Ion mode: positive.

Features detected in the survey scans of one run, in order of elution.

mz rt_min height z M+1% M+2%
236.073 10.01 5.2e3 - - -
136.021 10.01 4.4e3 - - -
164.118 10.01 2.9e3 - - -
533.387 10.02 2.6e3 - - -
783.562 10.03 4.2e3 - - -
279.092 10.03 1.2e4 - - -
472.366 10.03 2.6e3 - - -
147.930 10.03 2.1e3 - - -
230.141 10.04 2.7e3 - - -
669.416 10.04 2.6e3 1 33 -
217.104 10.04 1.2e4 - - -
166.106 10.04 7.0e3 - - -
245.099 10.04 2.5e3 - - -
139.096 10.04 2.2e3 - - -
532.383 10.05 9.1e3 - - -
756.549 10.05 1.9e3 1 40 -
218.151 10.05 2.5e3 - - -
110.071 10.06 6.1e3 - - -
220.023 10.06 5.5e3 - - -
248.055 10.06 3.5e3 - - -
147.933 10.06 2.2e3 - - -
339.288 10.06 1.9e3 - - -
582.369 10.08 2.0e3 - - -
301.075 10.08 2.5e3 - - -
641.511 10.09 4.1e3 1 45 17
722.552 10.11 1.1e4 1 39 9
301.071 10.14 2.1e3 - - -
788.621 10.14 1.9e3 - - -
518.493 10.18 1.2e4 1 33 10
532.470 10.18 9.0e3 1 31 -
492.476 10.18 7.6e3 1 31 7
301.075 10.18 2.4e3 - - -
191.128 10.20 2.1e3 - - -
215.092 10.20 1.9e3 - - -
247.167 10.20 3.2e3 - - -
615.494 10.21 3.0e3 1 45 -
445.364 10.23 3.3e3 1 32 13
218.148 10.23 2.4e3 - - -
833.584 10.23 2.4e3 - - -
147.933 10.23 2.3e3 - - -
832.580 10.25 4.9e3 - - -
229.142 10.26 8.0e3 - - -
783.561 10.28 2.3e3 - - -
236.073 10.36 4.8e3 - - -
230.141 10.37 2.3e3 - - -
230.138 10.39 2.1e3 - - -
147.929 10.40 2.2e3 - - -
472.364 10.40 2.6e3 - - -
833.588 10.41 2.3e3 - - -
280.098 10.41 2.0e3 - - -
236.073 10.42 4.9e3 - - -
248.055 10.45 3.3e3 - - -
229.142 10.45 8.2e3 - - -
472.358 10.46 2.3e3 - - -
428.335 10.47 3.2e3 - - -
123.091 10.49 1.2e4 - - -
137.107 10.49 4.5e3 - - -
167.154 10.49 3.9e3 - - -
152.117 10.49 3.3e3 - - -
147.933 10.49 2.6e3 - - -
312.151 10.49 2.3e3 1 18 -
164.117 10.50 3.8e3 - - -
162.102 10.50 3.7e3 - - -
176.117 10.50 2.6e3 - - -
338.343 10.50 9.9e3 1 21 -
280.099 10.50 6.6e3 - - -
310.312 10.50 6.6e3 - - -
393.209 10.50 5.4e3 - - -
316.930 10.50 3.5e3 - - -
382.316 10.50 3.0e3 - - -
147.093 10.50 1.9e3 - - -
122.096 10.50 1.9e3 - - -
138.103 10.51 1.1e4 - - -
150.102 10.51 7.9e3 - - -
274.273 10.51 4.7e3 - - -
133.073 10.51 2.2e3 - - -
174.101 10.51 2.0e3 - - -
109.076 10.51 5.6e3 - - -
230.141 10.51 4.5e3 - - -
139.098 10.51 2.3e3 - - -
166.107 10.52 1.1e4 - - -
149.081 10.52 5.3e3 - - -
100.112 10.52 4.7e3 - - -
175.097 10.52 2.7e3 - - -
167.094 10.52 2.0e3 - - -
97.076 10.53 7.3e3 - - -
126.067 10.53 2.2e3 - - -
614.547 10.56 3.0e3 1 50 17
642.581 10.57 2.3e3 1 47 -
437.191 10.57 7.5e3 1 23 -
220.023 10.57 2.5e3 - - -
316.930 10.58 3.1e3 - - -
121.966 10.58 1.1e4 - - -
359.241 10.58 1.1e4 - - -
236.070 10.58 9.5e3 - - -
229.140 10.58 9.1e3 - - -
185.115 10.58 6.9e3 - - -
881.756 10.58 6.4e3 1 53 -
326.875 10.58 6.2e3 - - -
301.076 10.58 5.9e3 - - -
